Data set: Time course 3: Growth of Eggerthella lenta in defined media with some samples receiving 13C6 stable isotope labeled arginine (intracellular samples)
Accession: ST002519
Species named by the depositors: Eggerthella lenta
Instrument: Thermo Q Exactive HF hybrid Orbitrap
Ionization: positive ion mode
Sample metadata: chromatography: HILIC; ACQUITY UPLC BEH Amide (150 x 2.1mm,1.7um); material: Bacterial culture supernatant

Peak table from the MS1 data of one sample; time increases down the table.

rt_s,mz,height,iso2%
559,214.1121,2.2e5,-
559,260.1511,4.6e4,-
559,214.3113,3.2e4,-
559,142.9482,3.1e5,-
559,105.0448,1.9e5,-
559,159.0266,6.4e4,-
559,223.0545,3.9e4,-
559,86.0981,3.3e4,-
559,140.1072,3.0e4,-
559,76.0757,2.9e4,-
559,154.1227,2.7e4,-
560,198.1769,2.6e5,-
560,198.1813,1.7e5,-
560,291.9068,1.4e5,-
560,158.0240,1.4e5,-
560,234.9560,1.1e5,-
560,214.9773,9.7e4,-
560,213.2073,8.7e4,-
560,210.1848,3.8e4,-
560,158.0812,3.6e4,-
560,160.0310,2.9e4,-
560,196.1803,1.8e5,-
560,136.0619,1.7e5,-
560,193.9298,1.5e5,-
560,262.9075,1.0e5,-
560,220.8915,8.9e4,-
560,196.2217,7.5e4,-
560,198.1958,7.3e4,-
560,313.8891,6.7e4,-
560,156.0769,6.6e4,-
560,195.1231,4.4e4,-
560,540.3315,4.2e4,-
560,584.8596,4.0e4,-
560,186.9565,3.8e4,-
560,239.1495,3.8e4,-
560,151.0964,3.7e4,-
560,118.1226,3.6e4,-
560,229.2000,3.4e4,-
560,103.0542,2.7e4,-
561,88.0757,1.9e5,-
561,272.8626,8.2e4,-
561,348.8579,6.0e4,-
561,490.7993,4.4e4,-
561,147.9837,3.6e4,-
561,106.0496,3.6e4,-
561,181.9879,3.6e4,-
561,104.1070,2.7e4,-
562,214.1401,7.0e4,-
562,78.0421,5.7e4,-
562,73.0889,3.6e4,-
562,214.0288,2.8e5,-
562,370.8399,9.5e4,-
562,196.1529,8.5e4,-
562,139.0503,5.3e4,-
562,392.8220,4.7e4,-
562,215.1515,4.2e4,-
562,240.9256,4.1e4,-
562,495.8149,4.0e4,-
562,340.8499,2.9e4,-
562,91.0416,2.7e4,-
562,118.0885,2.6e4,-
563,184.1815,3.3e4,-
563,106.0499,3.3e4,-
564,232.1145,6.2e4,-
564,650.3977,3.2e4,-
564,196.1615,2.7e5,-
564,158.0212,6.8e4,-
564,213.9738,5.5e4,-
564,214.1313,5.4e4,-
564,180.1356,4.8e4,-
564,195.4000,3.1e4,-
565,111.0918,2.2e5,-
565,88.0757,1.9e5,-
565,105.0448,1.9e5,-
565,196.1193,6.8e4,-
565,158.1654,2.7e4,-
566,61.0398,1.3e5,-
566,206.0668,3.6e4,-
566,217.0823,3.2e4,-
566,218.2120,3.1e4,-
566,112.1121,2.8e4,-
566,175.1191,1.9e5,-
567,198.1768,2.6e5,-
567,231.1108,1.8e5,-
567,214.1256,1.1e5,-
567,196.1836,6.0e4,-
567,216.0733,5.6e4,-
567,203.1215,5.0e4,-
567,214.3112,4.7e4,-
567,156.1497,3.5e4,-
567,87.0441,2.8e4,-
567,193.1428,2.6e4,-
568,214.0452,4.2e4,-
568,213.8667,3.9e4,-
568,100.0775,3.2e4,-
569,200.0744,6.6e4,-
570,214.0673,2.5e5,-
570,214.1188,1.2e5,-
570,182.1653,3.2e4,-
570,492.8170,3.1e4,-
571,60.0446,3.1e5,-
571,197.1679,9.2e4,-
571,293.9079,5.5e4,-
571,242.8737,4.6e4,-
572,120.0656,2.0e5,-
572,150.0584,1.6e5,-
572,114.0663,1.2e5,-
572,158.0354,5.7e4,-
572,213.9673,4.2e4,-
572,215.1510,4.1e4,-
572,106.0498,3.3e4,-
572,73.0889,2.9e4,-
572,217.0826,2.8e4,-
572,147.1129,2.8e4,-
572,196.1894,3.4e4,-
572,156.1020,2.7e4,-
572,200.1640,2.6e4,-
574,214.1121,2.3e5,-
574,98.0601,6.9e4,-
574,218.0843,3.5e4,-
574,142.1226,2.9e4,-
574,75.0998,2.8e5,-
574,138.1141,2.7e5,-
574,88.0757,1.9e5,-
574,133.0973,7.8e4,-
574,195.1229,5.0e4,-
574,95.0603,3.0e4,-
574,74.1082,2.6e4,-
574,142.0976,2.6e4,-
575,121.0875,2.2e5,-
575,105.0448,2.0e5,-
575,121.9663,1.2e5,-
575,213.2073,1.2e5,-
575,215.0772,5.1e4,-
575,214.2037,4.9e4,-
575,160.0963,4.7e4,-
575,606.8724,3.8e4,-
575,132.0657,3.2e4,-
575,197.1656,3.0e4,-
575,170.1174,2.9e4,-
576,198.1769,2.5e5,-
576,196.1553,9.3e4,-
576,214.0496,8.4e4,-
576,77.0373,7.6e4,-
576,113.0709,7.2e4,-
576,223.0543,3.2e4,-
576,536.1662,3.4e4,-
578,215.1042,1.2e5,-
578,198.1964,8.0e4,-
578,231.1302,7.2e4,-
578,200.0745,5.9e4,-
578,161.0264,3.0e4,-
578,159.1493,3.0e4,-
578,203.1256,2.8e4,-
578,214.2107,4.5e4,-
578,228.2322,4.4e4,-
579,75.0998,2.9e5,-
579,288.1965,3.4e4,-
579,145.9546,1.3e5,-
579,214.0536,9.1e4,-
579,214.1273,8.9e4,-
579,208.1807,6.0e4,-
579,195.1231,5.4e4,-
579,201.9762,4.9e4,-
579,470.8126,4.6e4,-
579,293.9077,4.1e4,-
579,188.9791,3.9e4,-
579,118.0700,3.5e4,-
579,106.0497,2.9e4,-
580,140.9959,1.8e5,-
580,214.0600,1.2e5,-
580,214.9776,1.1e5,-
580,236.9566,1.0e5,-
580,142.9913,7.0e4,-
580,158.0189,4.8e4,-
580,195.9312,3.9e4,-
580,238.9519,3.8e4,-
580,125.9724,3.6e4,-
580,289.8897,3.5e4,-
580,306.8934,2.9e4,-
580,116.9517,2.6e4,-
581,143.9591,3.1e5,-
581,139.9880,2.7e5,39
581,161.9697,9.2e4,-
581,116.9719,8.4e4,-
581,98.9614,8.3e4,-
581,196.1187,5.8e4,-
581,163.9650,4.8e4,-
581,117.9798,3.8e4,-
581,100.9568,3.7e4,-
581,118.9674,3.7e4,-
581,263.9182,3.7e4,-
581,184.1335,2.7e4,-
581,166.0978,2.7e4,-
582,214.0566,7.4e4,-
583,215.0771,4.4e4,-
583,214.2054,5.2e4,-
583,208.1814,5.0e4,-
584,75.0999,2.9e5,-
584,88.0757,2.0e5,-
